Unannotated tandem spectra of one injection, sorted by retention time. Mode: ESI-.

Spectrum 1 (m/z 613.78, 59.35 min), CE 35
(323.017,0.54); (353.089,0.14); (438.175,0.35); (464.334,0.35); (475.037,0.39); (482.124,0.46); (485.309,0.28); (499.916,0.32); (534.350,0.73); (539.964,0.44); (543.333,0.24); (554.420,0.28); (556.033,0.36); (567.212,0.36); (567.970,0.15); (569.167,0.33); (576.027,0.24); (579.212,0.34); (591.051,0.68); (594.966,1.00); (595.679,0.45); (596.436,0.17)

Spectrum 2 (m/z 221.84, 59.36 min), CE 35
(83.092,0.02); (113.132,0.03); (128.932,0.03); (151.052,0.02); (161.035,0.04); (177.050,0.05); (177.971,0.05); (203.243,0.16); (203.895,1.00); (204.903,0.08)

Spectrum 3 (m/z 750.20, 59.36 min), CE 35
(534.237,0.15); (586.978,0.51); (647.664,0.07); (654.317,0.20); (657.712,0.11); (694.902,0.44); (703.414,0.82); (704.754,0.81); (707.597,1.00); (714.145,0.20); (732.018,0.36); (732.841,0.23); (737.926,0.34)

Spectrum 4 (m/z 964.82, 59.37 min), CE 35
(480.546,0.21); (673.542,0.48); (711.498,0.35); (836.894,0.56); (880.849,1.00); (918.307,0.35); (926.512,0.93)

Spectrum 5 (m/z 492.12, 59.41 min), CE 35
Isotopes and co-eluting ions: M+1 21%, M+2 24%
(407.022,0.08); (420.227,0.03); (445.286,0.15); (446.319,0.05); (447.200,0.05); (454.152,0.35); (456.112,1.00); (457.152,0.04); (464.279,0.02); (473.306,0.06); (474.074,0.02)

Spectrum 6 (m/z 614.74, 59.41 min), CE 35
(245.209,0.10); (326.672,0.09); (427.350,0.08); (430.881,0.17); (440.960,0.18); (466.966,0.08); (470.062,0.23); (472.280,0.15); (494.012,0.12); (498.955,0.08); (508.111,0.10); (515.605,0.15); (518.301,0.09); (541.005,0.24); (555.614,0.51); (568.521,0.30); (571.018,0.20); (577.174,0.16); (577.869,0.20); (595.938,0.78); (597.159,1.00); (611.964,0.13)

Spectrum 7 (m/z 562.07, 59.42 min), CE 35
(185.080,0.29); (278.070,0.20); (349.250,0.26); (402.196,0.28); (404.152,0.18); (417.230,0.27); (432.997,0.24); (466.422,0.19); (467.817,0.31); (473.795,0.30); (477.955,0.39); (490.003,0.67); (497.768,0.19); (502.091,0.27); (515.720,0.38); (516.580,0.42); (526.257,0.48); (539.766,0.91); (543.282,0.24); (544.290,1.00); (547.299,0.19); (548.578,0.22)

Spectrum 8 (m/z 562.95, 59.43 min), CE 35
(255.101,0.28); (305.086,0.54); (447.449,0.18); (462.098,0.37); (467.463,0.25); (482.432,0.99); (487.210,0.42); (489.165,0.54); (489.898,0.59); (491.247,0.23); (494.218,0.37); (502.391,0.38); (516.263,1.00); (517.052,0.77); (519.340,0.53); (526.226,0.43); (534.550,0.23); (539.518,0.82); (544.155,0.25); (545.015,0.90); (545.627,0.18); (548.278,0.33)

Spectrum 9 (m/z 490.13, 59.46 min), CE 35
(443.454,0.03); (445.866,0.03); (454.208,1.00); (455.463,0.04); (471.761,0.04)

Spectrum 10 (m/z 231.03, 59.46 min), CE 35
(80.872,0.02); (150.973,1.00); (184.981,0.05); (187.001,0.03); (194.892,0.02); (213.077,0.09)

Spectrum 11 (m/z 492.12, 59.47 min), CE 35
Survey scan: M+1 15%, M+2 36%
(400.786,0.03); (401.699,0.02); (429.708,0.04); (433.234,0.02); (446.452,0.10); (448.245,0.03); (454.160,0.40); (455.250,0.16); (456.222,1.00); (456.941,0.03); (473.959,0.08)

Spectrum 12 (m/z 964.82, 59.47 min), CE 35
(563.218,0.05); (661.799,0.10); (802.516,0.87); (804.570,1.00); (907.717,0.34); (920.785,0.27); (936.784,0.44); (938.660,0.28); (947.601,0.10)

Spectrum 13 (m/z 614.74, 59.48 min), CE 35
(455.368,0.28); (460.028,0.11); (483.441,0.08); (499.020,0.30); (500.005,0.16); (524.157,0.11); (526.925,0.09); (540.152,0.10); (546.365,0.22); (550.359,0.15); (553.454,0.20); (556.274,0.10); (560.059,0.25); (567.828,1.00); (570.686,0.34); (576.269,0.13); (579.352,0.05); (591.495,0.59); (595.819,0.24); (596.735,0.08); (597.845,0.18)

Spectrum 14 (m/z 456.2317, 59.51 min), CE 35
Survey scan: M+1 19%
(396.234,1.00); (420.112,0.06); (446.545,0.02)

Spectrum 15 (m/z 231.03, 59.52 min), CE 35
(79.938,0.05); (80.947,0.06); (151.110,1.00); (184.886,0.03); (186.954,0.02); (194.899,0.04); (202.770,0.02); (213.129,0.05)

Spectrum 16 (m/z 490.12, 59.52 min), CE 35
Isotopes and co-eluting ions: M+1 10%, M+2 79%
(393.365,0.02); (443.721,0.04); (446.003,0.04); (452.298,0.05); (454.151,1.00); (455.275,0.04); (471.549,0.06)

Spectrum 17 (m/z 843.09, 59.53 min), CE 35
(511.919,0.13); (513.248,0.18); (528.115,0.14); (665.293,0.40); (723.083,0.30); (743.598,0.16); (744.670,0.26); (764.785,0.42); (801.250,0.29); (814.751,0.59); (824.956,1.00); (827.454,0.64)

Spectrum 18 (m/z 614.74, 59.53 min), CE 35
(353.965,0.07); (373.256,0.07); (439.922,0.08); (451.414,0.12); (495.108,0.07); (505.058,0.07); (530.789,0.25); (540.216,0.10); (541.371,0.31); (542.131,0.12); (545.878,0.10); (552.367,0.06); (557.274,0.27); (558.520,0.07); (567.076,0.05); (569.104,0.30); (570.490,0.66); (578.028,0.53); (579.009,1.00); (591.924,0.81); (597.105,0.06); (598.999,0.17)

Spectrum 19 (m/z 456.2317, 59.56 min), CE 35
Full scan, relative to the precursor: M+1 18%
(396.242,1.00)

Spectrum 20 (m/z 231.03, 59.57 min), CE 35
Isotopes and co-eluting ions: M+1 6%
(151.037,1.00); (213.131,0.06)

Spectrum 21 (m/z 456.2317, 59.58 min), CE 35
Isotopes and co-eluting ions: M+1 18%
(202.968,0.03); (396.214,1.00); (397.324,0.93); (410.896,0.06); (413.116,0.05); (420.821,0.05); (439.388,0.06)

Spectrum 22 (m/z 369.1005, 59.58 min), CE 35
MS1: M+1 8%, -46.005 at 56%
(323.220,1.00); (325.339,0.06); (333.120,0.05); (350.031,0.03); (351.104,0.14)

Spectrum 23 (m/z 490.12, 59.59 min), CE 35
(348.878,0.03); (434.031,0.02); (443.279,0.03); (444.971,0.02); (446.342,0.03); (452.165,0.03); (454.282,1.00); (455.150,0.03); (472.173,0.07); (472.908,0.03)

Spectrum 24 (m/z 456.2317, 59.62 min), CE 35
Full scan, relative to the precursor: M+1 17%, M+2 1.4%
(396.242,1.00)

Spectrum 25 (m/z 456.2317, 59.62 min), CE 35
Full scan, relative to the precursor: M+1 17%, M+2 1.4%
(396.288,1.00); (397.399,0.91); (411.238,0.04); (421.178,0.02); (438.328,0.02); (439.324,0.03)

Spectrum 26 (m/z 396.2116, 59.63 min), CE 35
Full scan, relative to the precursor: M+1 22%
(171.105,1.00); (224.174,0.05); (242.079,0.06); (360.166,0.02)

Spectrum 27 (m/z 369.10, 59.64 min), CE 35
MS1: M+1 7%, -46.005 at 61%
(275.064,0.03); (287.341,0.02); (323.187,1.00); (325.387,0.03); (333.194,0.04); (351.237,0.17)

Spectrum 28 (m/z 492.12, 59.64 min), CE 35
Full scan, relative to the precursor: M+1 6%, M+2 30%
(396.024,0.05); (418.160,0.04); (445.435,0.33); (446.294,0.09); (454.306,0.54); (455.179,0.27); (456.269,1.00); (457.491,0.03); (472.475,0.02); (473.802,0.09); (475.214,0.02)

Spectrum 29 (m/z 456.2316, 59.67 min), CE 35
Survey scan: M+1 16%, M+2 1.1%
(396.263,1.00); (397.268,0.76); (411.370,0.03)

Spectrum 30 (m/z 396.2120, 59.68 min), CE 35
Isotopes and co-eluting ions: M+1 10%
(171.077,1.00); (224.001,0.11); (242.016,0.05); (360.259,0.02)

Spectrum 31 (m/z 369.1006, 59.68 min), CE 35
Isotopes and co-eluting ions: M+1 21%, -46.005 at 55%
(233.061,0.03); (323.161,1.00); (325.237,0.04); (333.113,0.04); (350.340,0.03); (351.264,0.18)

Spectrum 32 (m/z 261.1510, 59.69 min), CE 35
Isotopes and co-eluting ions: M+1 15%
(243.140,1.00); (245.109,0.03)

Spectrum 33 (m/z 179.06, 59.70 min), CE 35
(87.028,0.04); (88.963,0.75); (121.133,0.07); (125.067,0.16); (130.870,0.20); (134.949,0.66); (142.957,0.88); (143.887,0.17); (151.027,0.14); (160.944,1.00); (162.856,0.05); (164.109,0.59)

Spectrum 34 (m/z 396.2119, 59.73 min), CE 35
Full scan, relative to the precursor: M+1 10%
(171.088,1.00); (224.143,0.08); (242.117,0.03); (350.200,0.02); (378.209,0.03)

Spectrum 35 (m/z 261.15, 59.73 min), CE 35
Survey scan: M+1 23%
(243.160,1.00)

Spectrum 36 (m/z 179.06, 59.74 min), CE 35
(83.050,0.08); (86.890,0.16); (88.911,0.25); (92.941,0.05); (100.963,0.11); (107.117,0.08); (111.025,0.08); (113.096,0.07); (115.050,0.09); (117.023,0.05); (118.853,0.36); (123.070,0.07); (125.038,0.10); (131.090,0.06); (134.933,1.00); (136.978,0.11); (141.961,0.07); (142.928,0.24); (149.043,0.43); (161.033,0.69); (163.958,0.14)

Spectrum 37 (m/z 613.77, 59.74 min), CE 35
(182.903,0.30); (233.072,0.32); (357.355,0.46); (397.436,0.45); (445.850,0.19); (466.971,0.36); (532.766,0.52); (542.231,0.23); (542.901,0.17); (553.240,0.08); (561.377,0.26); (567.334,1.00); (571.330,0.15); (575.227,0.23); (577.891,0.58); (595.696,0.19); (598.108,0.19)

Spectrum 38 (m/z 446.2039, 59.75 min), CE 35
(311.821,0.02); (323.276,0.02); (363.039,0.03); (396.326,1.00); (400.089,0.09); (402.141,0.07); (402.924,0.05); (408.085,0.17); (410.152,0.06); (411.143,0.05)

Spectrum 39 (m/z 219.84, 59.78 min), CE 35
(136.145,0.03); (172.928,0.04); (175.063,0.07); (182.835,0.04); (191.803,0.07); (201.167,0.36); (201.819,1.00); (202.942,0.08); (204.157,0.04); (205.122,0.04)

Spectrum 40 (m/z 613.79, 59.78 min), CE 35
(311.280,0.14); (398.401,0.22); (451.508,0.24); (476.427,0.36); (487.341,1.00); (517.163,0.23); (518.326,0.43); (525.293,0.40); (530.258,0.44); (539.099,0.28); (540.080,0.39); (540.819,0.49); (541.973,0.19); (546.054,0.25); (553.272,0.45); (566.799,0.50); (573.889,0.17); (577.195,0.41); (578.290,0.60); (579.031,0.15); (582.663,0.67); (595.959,0.70)

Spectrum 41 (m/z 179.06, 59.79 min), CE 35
(58.900,0.05); (71.033,0.20); (74.928,0.13); (86.889,0.08); (88.944,0.28); (98.900,0.39); (107.031,0.18); (112.914,0.34); (118.929,0.41); (122.989,0.07); (133.918,0.52); (134.960,0.10); (143.053,1.00); (148.915,0.78); (150.141,0.24); (150.985,0.50); (158.802,0.07); (161.115,0.76); (163.999,0.21)

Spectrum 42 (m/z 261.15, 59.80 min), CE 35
(243.178,1.00); (245.209,0.03)

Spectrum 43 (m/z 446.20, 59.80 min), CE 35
(162.988,0.03); (322.087,0.03); (381.043,0.05); (396.346,1.00); (399.048,0.08); (400.712,0.03); (403.102,0.08); (403.936,0.03); (405.238,0.04); (408.034,0.06); (410.201,0.18); (417.349,0.03); (427.144,0.03); (428.264,0.11); (429.346,0.05)

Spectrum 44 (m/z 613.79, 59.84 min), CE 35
(292.991,0.13); (309.095,0.17); (327.186,0.11); (421.505,0.16); (436.722,0.16); (442.897,0.62); (484.033,0.25); (492.851,0.09); (517.466,0.18); (518.087,0.31); (521.023,0.10); (530.871,0.11); (535.074,0.14); (537.707,0.16); (552.397,0.09); (553.371,0.14); (567.955,0.72); (571.661,0.34); (595.215,0.47); (596.158,0.10); (596.978,1.00); (598.034,0.15)

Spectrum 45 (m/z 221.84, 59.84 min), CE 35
(131.040,0.15); (149.017,0.03); (161.020,0.02); (162.902,0.02); (174.996,0.03); (176.975,0.06); (178.177,0.09); (184.903,0.03); (186.005,0.07); (203.794,1.00); (204.919,0.08)

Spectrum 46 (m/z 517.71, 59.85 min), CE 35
(162.826,0.07); (233.242,0.02); (261.149,0.08); (319.763,0.04); (327.066,0.05); (363.163,0.03); (383.370,0.04); (421.102,0.05); (425.405,0.07); (438.312,0.06); (446.161,0.16); (446.814,0.03); (454.249,0.04); (471.301,0.17); (480.407,0.12); (482.209,1.00); (483.477,0.04); (487.384,0.06); (499.456,0.23)

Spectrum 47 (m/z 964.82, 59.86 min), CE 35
(927.064,0.17); (947.002,1.00)

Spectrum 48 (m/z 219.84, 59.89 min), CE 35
(86.954,0.24); (107.899,0.09); (110.906,0.26); (158.893,0.28); (160.051,0.19); (161.946,0.21); (162.990,0.28); (176.042,0.43); (182.989,0.98); (183.801,1.00); (184.826,0.12); (187.091,0.26); (191.101,0.69); (192.045,0.63); (202.823,0.35); (204.863,1.00)

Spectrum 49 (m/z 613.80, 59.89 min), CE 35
(347.316,0.17); (467.331,0.28); (509.126,0.10); (519.553,0.18); (530.145,0.26); (532.767,0.14); (534.143,0.11); (537.543,0.23); (538.707,0.37); (541.603,0.43); (553.060,0.60); (567.208,0.56); (568.887,1.00); (570.332,0.15); (575.287,0.16); (576.075,0.18); (577.972,0.30); (596.047,0.33)

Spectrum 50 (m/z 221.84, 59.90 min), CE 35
(70.997,0.02); (86.883,0.02); (97.121,0.04); (116.994,0.02); (122.952,0.03); (131.082,0.06); (133.031,0.02); (134.909,0.03); (148.193,0.03); (153.179,0.02); (161.147,0.03); (162.100,0.02); (163.074,0.02); (177.180,0.04); (177.970,0.11); (184.017,0.03); (202.958,0.11); (203.796,1.00); (204.907,0.08)

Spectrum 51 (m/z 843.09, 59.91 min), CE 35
(383.806,0.15); (760.680,1.00); (776.551,0.36); (796.908,0.44); (805.246,0.15); (825.159,0.50); (833.466,0.75)

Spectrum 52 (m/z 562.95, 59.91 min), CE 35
(299.223,0.17); (299.935,0.11); (305.980,0.20); (423.105,0.14); (426.857,0.14); (435.217,0.16); (447.143,0.12); (455.515,0.12); (460.857,0.08); (467.286,0.44); (476.056,0.14); (477.693,0.24); (503.028,0.12); (505.165,0.11); (505.843,0.59); (516.745,0.93); (526.214,0.49); (544.321,1.00); (545.246,0.30); (546.077,0.17); (546.872,0.08); (555.064,0.11)

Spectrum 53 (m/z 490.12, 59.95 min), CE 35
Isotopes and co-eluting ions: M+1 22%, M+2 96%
(317.330,0.03); (446.178,0.02); (452.197,0.06); (454.243,1.00); (455.264,0.04); (471.822,0.06)

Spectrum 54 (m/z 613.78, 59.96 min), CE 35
(397.245,0.26); (425.462,0.20); (439.325,0.11); (444.952,0.21); (456.240,0.16); (516.901,0.21); (529.062,0.21); (540.184,0.22); (559.481,0.07); (567.256,0.40); (568.072,0.08); (569.290,0.57); (570.489,0.26); (575.279,0.37); (576.069,0.13); (588.065,0.24); (595.035,0.51); (596.141,1.00)

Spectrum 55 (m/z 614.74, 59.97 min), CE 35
(185.201,0.13); (360.152,0.07); (414.340,0.17); (429.680,0.24); (462.250,0.20); (473.319,0.23); (486.299,0.05); (500.303,0.24); (514.217,0.04); (520.960,0.11); (528.883,0.06); (529.960,0.27); (552.824,0.31); (568.142,0.32); (568.867,0.54); (570.139,0.36); (579.170,1.00); (585.089,0.17); (588.484,0.22); (596.922,0.30)

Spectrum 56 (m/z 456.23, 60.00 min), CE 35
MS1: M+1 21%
(202.962,0.03); (396.254,1.00); (418.152,0.03); (420.140,0.09); (421.185,0.05)

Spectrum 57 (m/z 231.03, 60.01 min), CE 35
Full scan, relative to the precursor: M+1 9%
(79.896,0.12); (117.007,0.02); (151.070,1.00); (185.053,0.02); (202.893,0.02); (213.100,0.08)

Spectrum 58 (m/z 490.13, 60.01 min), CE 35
(429.502,0.03); (443.395,0.02); (444.221,0.02); (445.502,0.04); (446.281,0.03); (454.175,1.00); (455.263,0.05); (472.313,0.04); (473.018,0.03)

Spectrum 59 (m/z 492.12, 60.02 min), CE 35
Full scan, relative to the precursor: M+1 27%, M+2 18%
(445.433,0.21); (447.328,0.04); (448.441,0.02); (454.269,0.65); (455.655,0.29); (456.293,1.00); (474.173,0.06)

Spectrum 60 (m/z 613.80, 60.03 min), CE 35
(203.840,0.27); (269.924,0.46); (282.965,0.19); (462.983,0.20); (476.695,0.39); (518.214,0.46); (530.139,0.22); (536.226,0.15); (541.909,0.38); (554.313,0.30); (555.638,0.77); (565.933,0.23); (567.019,0.38); (569.901,0.82); (570.897,0.50); (575.734,0.65); (578.110,0.52); (586.305,0.89); (593.014,0.54); (594.616,0.96); (595.369,1.00); (596.348,0.96)

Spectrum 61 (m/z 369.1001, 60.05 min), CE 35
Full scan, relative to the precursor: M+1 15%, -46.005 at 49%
(311.030,0.03); (323.180,1.00); (325.246,0.03); (333.139,0.03); (333.984,0.03); (351.196,0.24)

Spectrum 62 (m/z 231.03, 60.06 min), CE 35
(151.061,1.00); (171.083,0.03); (186.979,0.05); (194.921,0.07); (202.891,0.05); (213.139,0.12)

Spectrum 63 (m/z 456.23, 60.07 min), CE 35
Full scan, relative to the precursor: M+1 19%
(202.906,0.10); (217.759,0.03); (300.028,0.03); (396.230,1.00); (410.019,0.08); (418.438,0.02); (419.738,0.05); (420.367,0.18); (421.231,0.07); (437.278,0.04); (437.971,0.06)

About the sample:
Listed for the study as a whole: food metagenome, blank sample
Acquired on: LTQ-FT (Thermo Fisher Scientific)
Sample: organism: food metagenome; food: Liquid milk
Project: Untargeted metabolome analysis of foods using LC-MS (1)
